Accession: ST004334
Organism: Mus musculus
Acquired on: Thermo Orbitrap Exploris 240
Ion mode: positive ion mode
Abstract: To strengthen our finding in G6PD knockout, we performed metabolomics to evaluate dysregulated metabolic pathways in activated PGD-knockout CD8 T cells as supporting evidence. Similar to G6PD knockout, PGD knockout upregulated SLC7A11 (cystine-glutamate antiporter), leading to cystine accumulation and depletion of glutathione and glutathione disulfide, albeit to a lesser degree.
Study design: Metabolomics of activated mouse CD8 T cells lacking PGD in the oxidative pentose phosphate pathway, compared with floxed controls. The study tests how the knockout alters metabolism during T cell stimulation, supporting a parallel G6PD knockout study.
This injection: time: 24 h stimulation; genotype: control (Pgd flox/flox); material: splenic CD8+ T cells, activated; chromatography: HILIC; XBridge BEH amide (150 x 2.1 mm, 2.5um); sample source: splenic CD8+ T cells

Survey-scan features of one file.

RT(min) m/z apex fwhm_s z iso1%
2.31 716.230 9.1e4 6 - -
2.31 744.469 8.4e4 4 - -
2.31 656.297 8.0e4 4 - -
2.31 168.123 7.6e4 19 - -
2.31 717.230 7.4e4 4 - -
2.31 658.294 7.2e4 5 - -
2.31 790.249 6.3e4 5 - -
2.31 386.309 5.8e4 6 - -
2.31 369.352 4.0e4 4 - -
2.32 212.149 1.8e5 11 - -
2.32 642.212 1.8e5 6 1 53
2.32 274.183 1.7e5 4 - -
2.32 743.242 1.5e5 5 1 62
2.32 624.419 1.1e5 6 - -
2.32 648.274 8.5e4 5 - -
2.32 257.179 8.4e4 13 - -
2.32 520.434 6.3e4 4 - -
2.32 750.524 5.4e4 5 - -
2.34 490.390 6.0e5 7 1 32
2.34 546.400 5.6e5 7 1 18
2.34 568.192 2.5e5 6 1 46
2.34 777.571 2.0e5 9 1 45
2.34 685.437 1.8e5 8 1 46
2.34 611.169 1.5e5 4 - -
2.34 670.470 1.5e5 7 1 43
2.34 669.223 1.5e5 5 - -
2.34 559.396 1.3e5 6 - -
2.34 773.540 1.2e5 7 - -
2.34 460.364 1.2e5 5 - -
2.34 536.166 1.2e5 8 - -
2.34 712.470 1.1e5 5 - -
2.34 475.298 1.1e5 6 - -
2.34 593.158 8.8e4 7 - -
2.34 444.420 7.7e4 6 - -
2.34 552.198 7.2e4 4 - -
2.35 379.355 7.0e5 6 1 19
2.35 167.034 6.6e5 6 - -
2.35 393.370 6.2e5 6 1 15
2.35 548.302 5.9e5 6 1 34
2.35 537.150 5.1e5 5 1 38
